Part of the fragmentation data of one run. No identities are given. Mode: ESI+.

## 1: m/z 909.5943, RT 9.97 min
- 133.0847(432)
- 158.9629(474)
- 226.9533(999)
- 245.1662(381)
- 248.8971(389)
- 285.0039(406)
- 372.8958(406)
- 395.3001(373)
- 477.3871(381)
- 483.1736(389)
- 487.3682(440)
- 495.1918(373)
- 656.9354(406)
- 808.9543(415)
- 830.9979(406)
- 882.8032(381)
- 905.7039(753)
- 906.7001(787)

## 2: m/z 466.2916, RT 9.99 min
- 166.0888(478)
- 169.0341(393)
- 177.1115(350)
- 232.0982(384)
- 232.1224(359)
- 259.9536(470)
- 275.1609(384)
- 315.2239(393)
- 327.9400(350)
- 411.2056(342)
- 434.2476(393)
- 439.3333(359)
- 446.3509(521)
- 449.6864(521)
- 451.3462(384)
- 463.1759(478)
- 463.2917(606)
- 463.7802(999)

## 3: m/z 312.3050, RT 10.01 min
- 54.8997(711)
- 102.0927(847)
- 116.1076(677)
- 123.0255(948)
- 141.9798(812)
- 145.0187(626)
- 147.0722(660)
- 156.0984(864)
- 161.0998(999)
- 163.1011(660)
- 175.0600(609)
- 177.1618(677)
- 257.0999(660)
- 269.1867(626)
- 286.3086(609)
- 296.3305(643)
- 298.1825(677)
- 310.2170(796)

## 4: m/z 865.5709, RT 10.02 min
- 128.9614(929)
- 201.0814(806)
- 249.1230(736)
- 317.2053(806)
- 392.3528(788)
- 394.8925(736)
- 395.9094(788)
- 425.2967(893)
- 446.8512(893)
- 505.4321(771)
- 537.2113(876)
- 632.8192(999)
- 726.7383(859)
- 735.5024(754)
- 761.4875(806)
- 785.6332(893)
- 798.9850(911)
- 862.7500(788)

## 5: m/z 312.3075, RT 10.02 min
- 103.0923(675)
- 135.0071(467)
- 146.0557(467)
- 165.0840(467)
- 171.1854(506)
- 171.7926(532)
- 172.7902(454)
- 175.0653(999)
- 188.0707(506)
- 214.0920(571)
- 258.8608(493)
- 280.8137(558)
- 294.1556(649)
- 294.8966(649)
- 296.3372(610)
- 310.2188(324)

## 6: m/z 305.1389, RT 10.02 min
- 124.1092(928)
- 125.0064(892)
- 137.1052(892)
- 142.9701(731)
- 143.0272(999)
- 184.8685(785)
- 237.8596(625)
- 268.8212(750)
- 269.0496(767)
- 299.8856(696)
- 301.0272(714)
- 303.0674(678)
- 303.1036(571)
- 303.1366(607)

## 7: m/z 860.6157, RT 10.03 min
- 113.1338(725)
- 133.0859(967)
- 177.1115(854)
- 253.2857(758)
- 269.2455(725)
- 340.3346(758)
- 362.9385(790)
- 404.9153(967)
- 430.9107(677)
- 459.4262(661)
- 505.1056(693)
- 528.2469(758)
- 624.6122(854)
- 632.8793(709)
- 843.6091(886)
- 844.7509(999)
- 858.6464(725)
- 858.8038(677)

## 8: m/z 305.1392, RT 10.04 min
- 51.9851(576)
- 124.9931(541)
- 128.9502(482)
- 140.1107(635)
- 199.1647(505)
- 209.1140(505)
- 214.9898(564)
- 219.1761(411)
- 244.1424(517)
- 247.1267(482)
- 288.9002(423)
- 289.2758(494)
- 303.1002(999)

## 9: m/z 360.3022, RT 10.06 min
- 95.0844(401)
- 113.1340(386)
- 120.0817(299)
- 158.9691(408)
- 226.9499(882)
- 237.1409(292)
- 265.7637(292)
- 267.2709(452)
- 296.8854(328)
- 300.2375(314)
- 321.3689(306)
- 334.2035(321)
- 337.2258(343)
- 342.3049(343)
- 343.2045(999)
- 344.1964(299)
- 358.1871(299)
- 358.2267(554)

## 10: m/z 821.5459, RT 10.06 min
- 167.1460(560)
- 226.9519(999)
- 234.1521(524)
- 261.1326(670)
- 264.3190(731)
- 266.2764(572)
- 297.8633(572)
- 483.2963(536)
- 483.3567(645)
- 577.5262(889)
- 578.5198(816)
- 596.8717(511)
- 641.9321(536)
- 657.3693(536)
- 757.4761(524)
- 762.4704(682)
- 818.6526(682)
- 819.5562(743)

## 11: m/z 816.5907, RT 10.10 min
- 181.0820(682)
- 216.9199(505)
- 230.0420(529)
- 268.1893(517)
- 275.1681(552)
- 282.1129(505)
- 345.0057(599)
- 431.3060(517)
- 447.3008(541)
- 481.2999(564)
- 483.3756(564)
- 577.5594(670)
- 596.3912(564)
- 631.8849(541)
- 680.8542(505)
- 708.7124(576)
- 751.4464(658)
- 799.6022(999)

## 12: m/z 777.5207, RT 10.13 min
- 226.9503(161)
- 253.7459(152)
- 312.2118(174)
- 341.9344(147)
- 389.2849(155)
- 395.2657(163)
- 398.8299(144)
- 413.2660(255)
- 441.2937(999)
- 442.2974(147)
- 443.3016(191)
- 449.0384(152)
- 463.7411(144)
- 619.8893(166)
- 713.3876(149)
- 773.6056(166)
- 774.4234(246)
- 775.4063(158)

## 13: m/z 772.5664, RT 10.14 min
- 96.9269(505)
- 103.0098(462)
- 132.9165(440)
- 133.0909(601)
- 226.9459(752)
- 226.9863(688)
- 252.9763(473)
- 265.9557(494)
- 356.8964(558)
- 383.1990(784)
- 385.2351(762)
- 387.3701(451)
- 406.9372(473)
- 413.2649(999)
- 428.9291(494)
- 467.1967(440)
- 490.2642(537)
- 521.4477(451)

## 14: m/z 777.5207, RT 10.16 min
- 158.9708(521)
- 165.0819(489)
- 226.9511(478)
- 243.9377(531)
- 289.0767(584)
- 309.9936(510)
- 357.2608(542)
- 393.2997(850)
- 406.3293(510)
- 413.2574(999)
- 441.2968(754)
- 474.9438(500)
- 479.2333(500)
- 546.3171(521)
- 719.4316(765)
- 741.3708(563)
- 765.5597(531)
- 775.9557(510)

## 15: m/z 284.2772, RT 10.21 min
- 109.1044(407)
- 144.9016(466)
- 147.9981(415)
- 156.8952(381)
- 159.0660(432)
- 168.0142(491)
- 186.0547(999)
- 199.1734(474)
- 216.9228(432)
- 219.2146(398)
- 223.2186(381)
- 224.2379(407)
- 226.9590(440)
- 243.2326(864)
- 247.2928(381)
- 252.9254(491)
- 281.2780(390)
- 282.2365(457)

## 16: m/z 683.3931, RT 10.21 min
- 120.9643(787)
- 135.0018(938)
- 175.0946(696)
- 195.7957(772)
- 221.1426(833)
- 226.9500(711)
- 246.1026(833)
- 253.1817(938)
- 286.8582(999)
- 291.2083(696)
- 301.2009(681)
- 324.3330(757)
- 361.2809(772)
- 380.7485(696)
- 574.2485(833)
- 663.7263(681)
- 681.4193(803)
- 681.7941(711)

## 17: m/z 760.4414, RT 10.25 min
- 133.0863(415)
- 226.0309(477)
- 227.0282(451)
- 242.9229(407)
- 310.1758(442)
- 327.2303(592)
- 413.2003(531)
- 425.7084(486)
- 427.2893(999)
- 441.2386(539)
- 443.2384(433)
- 461.3188(424)
- 478.2279(699)
- 556.8535(415)
- 689.5100(645)
- 712.0857(415)
- 757.5282(575)
- 758.5643(486)

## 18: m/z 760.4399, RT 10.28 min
- 167.9791(854)
- 182.8993(500)
- 184.0728(463)
- 293.2186(590)
- 307.2530(563)
- 316.1154(481)
- 327.2260(999)
- 406.3268(490)
- 413.2035(799)
- 425.2813(554)
- 435.1930(481)
- 474.9956(454)
- 488.8745(463)
- 506.2640(481)
- 510.3568(509)
- 596.6828(554)
- 712.3827(545)
- 757.5212(627)

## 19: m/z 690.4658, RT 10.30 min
- 153.1297(81)
- 173.0783(132)
- 239.2336(136)
- 247.1081(89)
- 268.9847(113)
- 279.1727(92)
- 420.8813(109)
- 476.1886(135)
- 477.1922(119)
- 549.4866(999)
- 550.4930(196)
- 551.4962(314)
- 552.5007(119)
- 581.2067(89)
- 590.0664(84)
- 653.3156(99)
- 687.4365(87)
- 688.3882(87)

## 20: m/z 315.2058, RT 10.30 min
- 83.0109(286)
- 146.0582(297)
- 175.0600(578)
- 186.0529(275)
- 188.0738(303)
- 193.0434(241)
- 233.2062(247)
- 256.0517(264)
- 258.1761(174)
- 264.2802(247)
- 273.7109(314)
- 287.1782(264)
- 296.3372(241)
- 297.3314(258)
- 313.0203(297)
- 313.2045(999)
- 313.3611(303)

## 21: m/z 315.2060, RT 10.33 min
- 74.8762(549)
- 146.0624(986)
- 148.9338(512)
- 156.0415(524)
- 167.1693(649)
- 174.9866(637)
- 175.0617(887)
- 176.0648(524)
- 188.0679(587)
- 208.7777(612)
- 213.1473(600)
- 227.8501(662)
- 265.9974(562)
- 268.0099(549)
- 297.3349(962)
- 307.6959(500)
- 312.3273(549)
- 313.2054(999)

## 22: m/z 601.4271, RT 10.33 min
- 178.8558(421)
- 183.1037(509)
- 216.0884(539)
- 226.9518(529)
- 230.9269(509)
- 256.2333(412)
- 259.0982(431)
- 261.1778(372)
- 265.9660(754)
- 391.2404(412)
- 406.9004(412)
- 413.2585(490)
- 451.2497(392)
- 462.8980(431)
- 535.1850(441)
- 598.6000(490)
- 599.3391(999)
- 599.4053(862)

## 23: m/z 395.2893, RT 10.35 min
- 122.1578(74)
- 151.1127(91)
- 158.9682(91)
- 195.1254(70)
- 218.0262(67)
- 255.1708(76)
- 270.9739(84)
- 271.0743(132)
- 272.7180(67)
- 282.9691(86)
- 325.0251(90)
- 329.2392(70)
- 337.1312(74)
- 355.2553(76)
- 387.9378(69)
- 393.2127(999)
- 393.2985(213)
- 393.7350(72)

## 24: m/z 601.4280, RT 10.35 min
- 135.0028(348)
- 226.9492(734)
- 244.9733(356)
- 265.9749(333)
- 282.9524(431)
- 289.0157(371)
- 298.3069(492)
- 309.9935(386)
- 313.3058(401)
- 326.9758(401)
- 472.2201(409)
- 489.4622(416)
- 536.4290(363)
- 580.4928(363)
- 598.4359(363)
- 599.3266(583)
- 599.5559(999)
- 599.6709(340)

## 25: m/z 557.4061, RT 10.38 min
- 189.1627(405)
- 201.8869(414)
- 215.8254(378)
- 218.9174(432)
- 255.1550(486)
- 260.1629(414)
- 314.9951(468)
- 420.3922(432)
- 422.0174(405)
- 422.8149(450)
- 446.3983(405)
- 518.5163(405)
- 518.5662(405)
- 535.4295(414)
- 540.6309(540)
- 541.1816(423)
- 555.3411(999)
- 555.3898(864)

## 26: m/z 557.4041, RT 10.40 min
- 105.0879(704)
- 241.1455(901)
- 270.2767(802)
- 284.9135(655)
- 289.9058(819)
- 309.9862(802)
- 351.2834(704)
- 420.8937(688)
- 427.3886(672)
- 441.2336(737)
- 474.5487(769)
- 499.2564(672)
- 515.3220(868)
- 517.5285(999)
- 519.7398(672)
- 526.2695(688)
- 554.0786(672)
- 554.3784(835)

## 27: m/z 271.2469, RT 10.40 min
- 63.8995(606)
- 86.9376(622)
- 98.9233(705)
- 135.0044(950)
- 137.1334(639)
- 139.1116(606)
- 147.1279(688)
- 174.8156(802)
- 184.0770(901)
- 184.8877(672)
- 188.0694(885)
- 190.0075(999)
- 196.2222(672)
- 226.1414(786)
- 237.2282(721)
- 245.7276(721)
- 246.8736(868)
- 247.2552(786)

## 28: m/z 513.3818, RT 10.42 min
- 135.0004(459)
- 140.9599(509)
- 158.9661(500)
- 200.0869(581)
- 221.9065(438)
- 226.9529(500)
- 239.0889(448)
- 274.0929(479)
- 309.9981(560)
- 327.2037(550)
- 344.8169(500)
- 444.2143(632)
- 444.3820(448)
- 467.3549(459)
- 470.3621(500)
- 486.3017(509)
- 509.2780(530)
- 511.3587(999)

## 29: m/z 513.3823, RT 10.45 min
- 98.0229(852)
- 129.9917(573)
- 135.0061(586)
- 175.9644(772)
- 218.2023(586)
- 255.0244(546)
- 256.9632(626)
- 264.9179(613)
- 270.9987(519)
- 306.8901(559)
- 309.9855(599)
- 425.1292(546)
- 443.4055(586)
- 469.3444(559)
- 482.0769(559)
- 510.5228(599)
- 511.2639(519)
- 511.3531(999)

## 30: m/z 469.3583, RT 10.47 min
- 153.9754(618)
- 201.0308(547)
- 226.9458(535)
- 247.0204(559)
- 265.9626(999)
- 284.9032(642)
- 308.6632(500)
- 328.7515(618)
- 347.2930(500)
- 351.6934(523)
- 374.6924(535)
- 398.1537(511)
- 405.9573(571)
- 428.2854(987)
- 466.3100(511)
- 466.8429(630)
- 467.3159(571)
- 467.4063(583)

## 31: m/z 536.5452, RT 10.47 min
- 95.0882(982)
- 103.0378(999)
- 142.0581(827)
- 193.0544(947)
- 226.9498(930)
- 236.9584(879)
- 265.9627(810)
- 283.2734(861)
- 345.1124(810)
- 364.7188(792)
- 412.9912(879)
- 447.4070(810)
- 484.4517(810)
- 494.0680(913)
- 494.5240(913)
- 511.3364(913)
- 519.5035(913)
- 534.3655(965)

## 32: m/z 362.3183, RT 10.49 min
- 149.0308(227)
- 158.9641(434)
- 159.9629(162)
- 185.1636(191)
- 191.9832(191)
- 209.1140(175)
- 226.9515(999)
- 245.9021(187)
- 286.9084(240)
- 305.1582(309)
- 305.6850(171)
- 308.8589(219)
- 316.2848(207)
- 327.0112(264)
- 329.7804(187)
- 360.1052(227)
- 360.1883(191)
- 360.2373(260)

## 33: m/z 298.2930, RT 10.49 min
- 135.9776(506)
- 151.1589(493)
- 162.0510(597)
- 163.1393(558)
- 175.0628(519)
- 183.1655(623)
- 189.0911(467)
- 213.1383(649)
- 231.0204(519)
- 248.2509(999)
- 253.1814(662)
- 265.2513(649)
- 267.2675(519)
- 279.1410(415)
- 280.3007(545)
- 283.1836(636)
- 295.9946(610)
- 296.1829(545)

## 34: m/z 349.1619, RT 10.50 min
- 131.0327(746)
- 158.1086(546)
- 158.9754(666)
- 183.0605(679)
- 218.1712(692)
- 279.9710(466)
- 304.2534(519)
- 307.0502(573)
- 346.1518(559)
- 347.1441(999)

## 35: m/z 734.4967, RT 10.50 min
- 149.0940(392)
- 158.9624(703)
- 164.0073(999)
- 167.9742(385)
- 226.9507(600)
- 237.2192(363)
- 255.1704(452)
- 293.1193(392)
- 315.0404(385)
- 363.3358(370)
- 399.2224(378)
- 504.0556(407)
- 575.5122(533)
- 597.4843(503)
- 666.5684(415)
- 669.5239(466)
- 731.4560(481)
- 732.5334(385)

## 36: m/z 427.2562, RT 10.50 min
- 158.9640(96)
- 190.0253(84)
- 215.0569(80)
- 226.9511(295)
- 227.1086(69)
- 265.2643(85)
- 272.2281(80)
- 281.8118(61)
- 302.0432(69)
- 311.2928(101)
- 340.3523(90)
- 366.1642(69)
- 385.2307(66)
- 423.4525(87)
- 424.2595(77)
- 424.4398(65)
- 425.2895(104)
- 425.3584(999)

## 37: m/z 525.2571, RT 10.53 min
- 117.9090(154)
- 122.1003(119)
- 246.1111(157)
- 305.2850(125)
- 342.2167(122)
- 361.1139(130)
- 406.7152(143)
- 430.8833(122)
- 436.0782(127)
- 438.1331(130)
- 455.3582(143)
- 461.1889(127)
- 510.3782(146)
- 522.3279(149)
- 522.5967(999)
- 523.2542(184)
- 523.2858(141)
- 523.5997(479)

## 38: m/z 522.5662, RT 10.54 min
- 140.9975(612)
- 183.1357(549)
- 192.9299(562)
- 201.0899(637)
- 210.1105(711)
- 214.1299(699)
- 271.3292(587)
- 326.0905(599)
- 363.6553(587)
- 382.3296(637)
- 382.9835(699)
- 388.8623(699)
- 419.1355(674)
- 419.2536(674)
- 457.7560(711)
- 491.2720(574)
- 506.5779(574)
- 520.3091(999)

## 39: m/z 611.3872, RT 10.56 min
- 111.1198(662)
- 135.0060(722)
- 200.9547(987)
- 233.1728(710)
- 268.9716(626)
- 271.1481(698)
- 283.2657(855)
- 284.1851(722)
- 331.9086(614)
- 378.3527(758)
- 406.9604(602)
- 438.4793(710)
- 442.3041(855)
- 443.2210(650)
- 474.9372(999)
- 600.4402(626)
- 609.2455(794)
- 609.3816(674)

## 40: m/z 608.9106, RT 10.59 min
- 177.1303(637)
- 214.1514(702)
- 216.9286(582)
- 226.9487(648)
- 270.9757(922)
- 283.2611(834)
- 310.2980(625)
- 355.0674(999)
- 428.3269(669)
- 447.3063(637)
- 452.1080(582)
- 545.8893(648)
- 605.2328(658)
- 605.4171(768)
- 605.5364(648)
- 606.4257(637)
- 606.9816(637)
- 607.3738(812)

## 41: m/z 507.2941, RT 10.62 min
- 139.1092(348)
- 142.0605(422)
- 176.9926(348)
- 179.0633(333)
- 225.0892(348)
- 284.2930(333)
- 291.2216(326)
- 302.1367(333)
- 414.7724(340)
- 415.1331(333)
- 421.2283(340)
- 437.2212(348)
- 437.3051(570)
- 438.2342(533)
- 441.2952(999)
- 505.2943(370)
- 505.3879(340)
- 505.4215(592)

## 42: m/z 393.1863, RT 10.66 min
- 135.0096(728)
- 158.9654(762)
- 174.2056(948)
- 177.0878(660)
- 178.0211(643)
- 199.9940(711)
- 217.1600(711)
- 219.2203(999)
- 226.9498(762)
- 246.1081(813)
- 248.9599(779)
- 257.0937(677)
- 269.1281(677)
- 288.0993(660)
- 344.3255(779)
- 371.1267(643)
- 391.1958(863)
- 391.2478(779)

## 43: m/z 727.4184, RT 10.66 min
- 202.0844(421)
- 213.1296(413)
- 226.9573(488)
- 228.2014(353)
- 283.1628(413)
- 286.0563(398)
- 294.8695(398)
- 307.1514(421)
- 371.0389(361)
- 394.2289(443)
- 440.0847(451)
- 443.8116(473)
- 563.4957(413)
- 589.5179(999)
- 646.7300(353)
- 678.8922(421)
- 685.4268(729)
- 724.1443(646)

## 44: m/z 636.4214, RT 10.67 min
- 158.9645(271)
- 212.2069(185)
- 215.0453(103)
- 226.9493(168)
- 243.1175(122)
- 257.2086(164)
- 285.2637(115)
- 301.2933(115)
- 362.9252(256)
- 430.9085(143)
- 455.9785(107)
- 495.4408(999)
- 496.4418(481)
- 507.9361(134)
- 526.3101(107)
- 633.3810(157)
- 633.4588(306)
- 634.4665(195)

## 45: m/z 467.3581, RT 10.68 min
- 116.9689(396)
- 149.0255(387)
- 214.1794(459)
- 240.2345(432)
- 241.1544(441)
- 265.9606(675)
- 266.9585(396)
- 267.7360(405)
- 270.9951(477)
- 283.1809(513)
- 300.8754(468)
- 350.2916(468)
- 401.9421(396)
- 429.9380(396)
- 432.1894(396)
- 454.4050(576)
- 464.3047(567)
- 465.3733(999)

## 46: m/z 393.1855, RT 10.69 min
- 134.0886(687)
- 189.0883(687)
- 270.9787(765)
- 279.0494(999)
- 285.8980(624)
- 324.2679(921)
- 330.8651(671)
- 333.7269(671)
- 334.0868(593)
- 334.3451(562)
- 350.9921(546)
- 377.2153(562)
- 390.3469(718)
- 391.1714(609)
- 391.2064(453)
- 391.2752(671)

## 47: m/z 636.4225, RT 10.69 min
- 115.1490(111)
- 165.0866(164)
- 199.0957(109)
- 202.9791(103)
- 211.2031(160)
- 240.9320(107)
- 283.2598(226)
- 285.2524(132)
- 362.9225(251)
- 430.9141(109)
- 495.4394(999)
- 496.4427(269)
- 497.4470(132)
- 500.8753(105)
- 569.3148(146)
- 633.2999(105)
- 633.4691(405)
- 634.4573(179)

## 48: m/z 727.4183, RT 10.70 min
- 97.0697(303)
- 135.0002(303)
- 135.0812(335)
- 158.9729(405)
- 164.0076(462)
- 248.1818(341)
- 307.1163(303)
- 311.2622(354)
- 353.2061(348)
- 376.1996(341)
- 441.2950(481)
- 475.3416(322)
- 589.5131(999)
- 590.5245(411)
- 706.4827(341)
- 723.5073(524)
- 723.8395(379)
- 725.6379(329)

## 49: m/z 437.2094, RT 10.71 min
- 66.0485(666)
- 108.0889(652)
- 138.1229(680)
- 140.9409(639)
- 149.0210(583)
- 179.1058(624)
- 234.9075(652)
- 252.8806(735)
- 256.2873(750)
- 265.9808(597)
- 389.8438(597)
- 417.3695(583)
- 434.2518(583)
- 434.3057(694)
- 434.3748(999)
- 435.2309(957)
- 435.3014(916)
- 435.3759(583)

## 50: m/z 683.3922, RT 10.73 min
- 248.2103(701)
- 260.9462(999)
- 269.2155(649)
- 273.9381(649)
- 298.9117(688)
- 310.0386(623)
- 336.1488(623)
- 343.2189(701)
- 371.1447(921)
- 403.1290(869)
- 476.1872(973)
- 477.1954(908)
- 545.4521(934)
- 586.7505(701)
- 671.4269(713)
- 679.4755(908)
- 679.4988(675)
- 681.4113(675)

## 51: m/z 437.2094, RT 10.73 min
- 128.9593(892)
- 231.0931(732)
- 232.1439(999)
- 239.1382(696)
- 240.2224(838)
- 256.2587(749)
- 272.1528(892)
- 283.1027(785)
- 305.2714(749)
- 315.1501(714)
- 364.0011(892)
- 366.8690(820)
- 367.0558(963)
- 417.3781(767)
- 419.3152(820)
- 433.2328(803)
- 434.3891(927)
- 435.2770(714)

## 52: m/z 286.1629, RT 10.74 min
- 104.0482(316)
- 134.1694(247)
- 144.1002(264)
- 146.0621(276)
- 156.1135(235)
- 160.9838(224)
- 174.0586(218)
- 175.0640(718)
- 176.0689(419)
- 186.0553(999)
- 188.0660(241)
- 189.0752(293)
- 202.0817(540)
- 225.9528(247)
- 263.8210(339)
- 284.2186(230)
- 284.2963(304)
- 284.3278(224)

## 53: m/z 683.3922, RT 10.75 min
- 175.1367(293)
- 176.1071(304)
- 207.1221(299)
- 229.1404(283)
- 231.0933(283)
- 247.8292(299)
- 271.0872(299)
- 329.2029(319)
- 400.3009(324)
- 476.1879(999)
- 477.2061(361)
- 613.3364(608)
- 614.3376(350)
- 663.4653(396)
- 664.4486(324)
- 680.3857(319)
- 680.4315(407)
- 681.3825(304)

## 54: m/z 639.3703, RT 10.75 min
- 189.0695(423)
- 223.1295(381)
- 231.1810(415)
- 267.0414(381)
- 281.2446(389)
- 296.9440(483)
- 362.9241(398)
- 372.7119(398)
- 404.9201(432)
- 495.4431(999)
- 496.4498(796)
- 497.4498(466)
- 569.6755(398)
- 591.2902(373)
- 635.5183(542)
- 637.3580(838)
- 637.4650(922)
- 637.5325(389)

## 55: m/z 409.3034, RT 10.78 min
- 135.0012(708)
- 136.0104(380)
- 185.0502(358)
- 194.0651(261)
- 197.9454(283)
- 199.9521(269)
- 229.7675(462)
- 237.2192(388)
- 251.0587(335)
- 266.9298(276)
- 270.9748(306)
- 284.2889(716)
- 328.1101(261)
- 365.2629(269)
- 366.3094(410)
- 366.3727(999)
- 367.3754(716)
- 407.2258(403)

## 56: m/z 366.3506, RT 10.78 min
- 46.9899(122)
- 102.0869(113)
- 116.1078(181)
- 120.9622(122)
- 125.1313(130)
- 165.0767(116)
- 172.1713(122)
- 207.2311(127)
- 217.9204(119)
- 218.1085(139)
- 227.9554(116)
- 252.8853(116)
- 270.1479(122)
- 281.7555(161)
- 284.2930(999)
- 285.2976(139)
- 309.8428(158)
- 363.1593(204)

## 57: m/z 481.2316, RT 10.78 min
- 127.1469(60)
- 140.0473(55)
- 188.1023(58)
- 207.0392(49)
- 269.1568(73)
- 301.9296(52)
- 330.3195(68)
- 347.3380(59)
- 365.2836(59)
- 402.2023(50)
- 422.3157(50)
- 441.2952(999)
- 442.2997(124)
- 443.3035(67)
- 478.4286(65)
- 478.4799(59)
- 479.2661(52)
- 479.3103(50)

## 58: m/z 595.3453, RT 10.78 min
- 173.0798(413)
- 177.1093(413)
- 184.1068(413)
- 209.0424(519)
- 236.9251(413)
- 251.1281(432)
- 311.2965(730)
- 394.8856(461)
- 416.2249(423)
- 458.9711(432)
- 460.6777(452)
- 461.2673(432)
- 506.8926(452)
- 525.2938(682)
- 577.6439(413)
- 588.6565(490)
- 592.9027(471)
- 593.4378(999)

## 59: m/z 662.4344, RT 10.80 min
- 121.1020(42)
- 135.1162(46)
- 149.1297(76)
- 153.1283(47)
- 154.1338(51)
- 212.2103(44)
- 213.1301(43)
- 243.1405(50)
- 280.2625(72)
- 295.1914(43)
- 345.0948(43)
- 460.8575(58)
- 484.2601(46)
- 507.3187(47)
- 521.4557(999)
- 522.4587(220)
- 523.4662(120)
- 643.5830(46)

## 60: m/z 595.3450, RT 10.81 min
- 90.8622(210)
- 123.1164(225)
- 167.0692(220)
- 173.0789(402)
- 213.1214(239)
- 226.9563(239)
- 243.9161(258)
- 268.9591(239)
- 310.3161(215)
- 311.2958(387)
- 325.0432(215)
- 325.0795(225)
- 364.1803(225)
- 460.8660(210)
- 525.2876(999)
- 527.2887(426)
- 576.5163(215)
- 593.4086(311)

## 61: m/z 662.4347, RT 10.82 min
- 152.1492(20)
- 237.2215(25)
- 254.2493(49)
- 280.2605(28)
- 456.2175(22)
- 521.4575(999)
- 522.4592(346)
- 523.4596(56)

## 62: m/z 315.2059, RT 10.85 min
- 125.0599(375)
- 161.0217(517)
- 161.0494(410)
- 165.1893(401)
- 183.9527(437)
- 186.1234(321)
- 188.0638(410)
- 198.1244(383)
- 213.2430(357)
- 216.1028(330)
- 241.1392(446)
- 249.9153(321)
- 268.1694(321)
- 270.2751(339)
- 291.6802(375)
- 296.3337(401)
- 297.3279(509)
- 313.2082(999)

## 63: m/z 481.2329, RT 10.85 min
- 129.0519(92)
- 141.0757(104)
- 183.0982(88)
- 197.9816(110)
- 231.0870(96)
- 287.0703(94)
- 289.1913(112)
- 297.1460(102)
- 402.2177(96)
- 415.2466(112)
- 438.0627(94)
- 439.2712(98)
- 441.2969(999)
- 442.3009(359)
- 478.3704(108)
- 478.4531(88)
- 479.2466(122)
- 479.3146(150)

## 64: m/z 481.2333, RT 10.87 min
- 91.0974(91)
- 121.0474(88)
- 127.1446(88)
- 149.0212(151)
- 158.9644(89)
- 171.0061(88)
- 209.1084(102)
- 217.1080(86)
- 226.9529(88)
- 269.2067(93)
- 285.9859(91)
- 301.2141(86)
- 317.1667(110)
- 441.2956(999)
- 442.3000(345)
- 478.3967(88)
- 479.3482(89)
- 479.4019(88)

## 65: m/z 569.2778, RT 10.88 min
- 158.9603(676)
- 162.0459(480)
- 165.0076(548)
- 195.0335(480)
- 226.9511(999)
- 252.8240(568)
- 294.9414(470)
- 294.9790(460)
- 297.9355(460)
- 362.9258(656)
- 415.3765(451)
- 527.5939(597)
- 528.4947(451)
- 532.3561(470)
- 548.2907(470)
- 550.3566(460)
- 554.4017(509)
- 567.3126(617)

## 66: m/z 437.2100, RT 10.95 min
- 109.1010(414)
- 133.0977(405)
- 198.1443(423)
- 213.0574(432)
- 216.9141(342)
- 236.9986(396)
- 293.1982(405)
- 305.1674(360)
- 306.2215(432)
- 320.8524(432)
- 321.1625(567)
- 337.7233(342)
- 347.1749(639)
- 427.0887(423)
- 435.0119(477)
- 435.2228(378)
- 435.3445(900)
- 435.3747(999)

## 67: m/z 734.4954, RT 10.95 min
- 121.0169(91)
- 132.9852(86)
- 135.0041(169)
- 165.1586(96)
- 167.9785(270)
- 185.9878(93)
- 200.9719(86)
- 216.9259(100)
- 265.1643(100)
- 299.1898(110)
- 413.2023(217)
- 414.2103(120)
- 430.9131(91)
- 435.1932(108)
- 436.1913(101)
- 622.2093(100)
- 731.4690(111)
- 732.4521(999)

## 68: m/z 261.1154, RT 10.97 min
- 53.0014(176)
- 78.0144(191)
- 103.0560(180)
- 147.0723(345)
- 173.1044(187)
- 175.0627(999)
- 176.0660(323)
- 188.0688(235)
- 196.0963(169)
- 206.1552(195)
- 218.1904(169)
- 225.1489(191)
- 234.0211(224)
- 237.9764(191)
- 254.2146(173)
- 259.0759(239)
- 259.1154(382)
- 259.1409(286)

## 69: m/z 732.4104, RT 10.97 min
- 167.9783(756)
- 185.9928(256)
- 293.2045(252)
- 299.1931(920)
- 313.1222(230)
- 413.2022(999)
- 414.2027(588)
- 435.1819(248)
- 436.1969(234)
- 478.2254(783)
- 479.2379(469)
- 589.5204(411)
- 590.5226(407)
- 689.4040(340)
- 690.4136(265)
- 728.4561(601)
- 729.4619(265)
- 730.5264(292)

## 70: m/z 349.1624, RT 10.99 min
- 165.0764(999)
- 210.9797(813)
- 218.1763(643)
- 237.8321(881)
- 253.0263(695)
- 255.1767(847)
- 265.9615(762)
- 274.0005(948)
- 279.1393(796)
- 302.9395(627)
- 309.2122(677)
- 330.2322(745)
- 331.2599(813)
- 343.0381(711)
- 347.1226(728)
- 347.1628(779)
- 347.1866(745)
- 347.2421(643)

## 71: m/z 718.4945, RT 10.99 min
- 125.1333(82)
- 145.0883(88)
- 207.1162(83)
- 282.2786(106)
- 302.1988(82)
- 316.7095(91)
- 339.2879(180)
- 362.9254(118)
- 472.9325(96)
- 550.8090(87)
- 575.4941(263)
- 576.5003(238)
- 577.5158(999)
- 578.5199(488)
- 714.5043(103)
- 716.3082(114)
- 716.4199(163)
- 716.5328(162)

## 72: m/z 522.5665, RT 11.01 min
- 75.9405(391)
- 138.1089(436)
- 202.0647(391)
- 245.1009(481)
- 270.3122(999)
- 271.3152(631)
- 295.1942(436)
- 297.2351(391)
- 327.1552(413)
- 377.2387(436)
- 408.8328(406)
- 445.9856(383)
- 455.3116(886)
- 456.3119(488)
- 494.0547(451)
- 509.4529(451)
- 519.3146(458)
- 520.3282(669)

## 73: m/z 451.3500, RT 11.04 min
- 113.0979(666)
- 159.9150(722)
- 173.0807(707)
- 195.0582(666)
- 210.1942(680)
- 221.1925(638)
- 290.1528(611)
- 298.2581(638)
- 332.3362(860)
- 362.1279(611)
- 365.1367(777)
- 393.2036(999)
- 410.2459(583)
- 419.0500(638)
- 445.4686(915)
- 448.2858(791)
- 449.1590(707)
- 449.3716(596)

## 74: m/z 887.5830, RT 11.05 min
- 135.0013(75)
- 216.9224(121)
- 249.1419(85)
- 302.7177(86)
- 353.1985(86)
- 451.3771(103)
- 455.3125(999)
- 456.3130(292)
- 457.2797(115)
- 469.3222(89)
- 472.2838(78)
- 544.3091(77)
- 706.4457(83)
- 792.1272(78)
- 815.5088(80)
- 842.3963(72)
- 883.5987(106)
- 883.7388(72)

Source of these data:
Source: Pseudomonas
Instrument: maXis
Preparation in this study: Bacterial cultures extracted with ethyl acetate or methanol; LC-MS on a maXis qTOF.
Sample: extract: methanol
Data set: Pseudomonas Isolates HumanLung CF
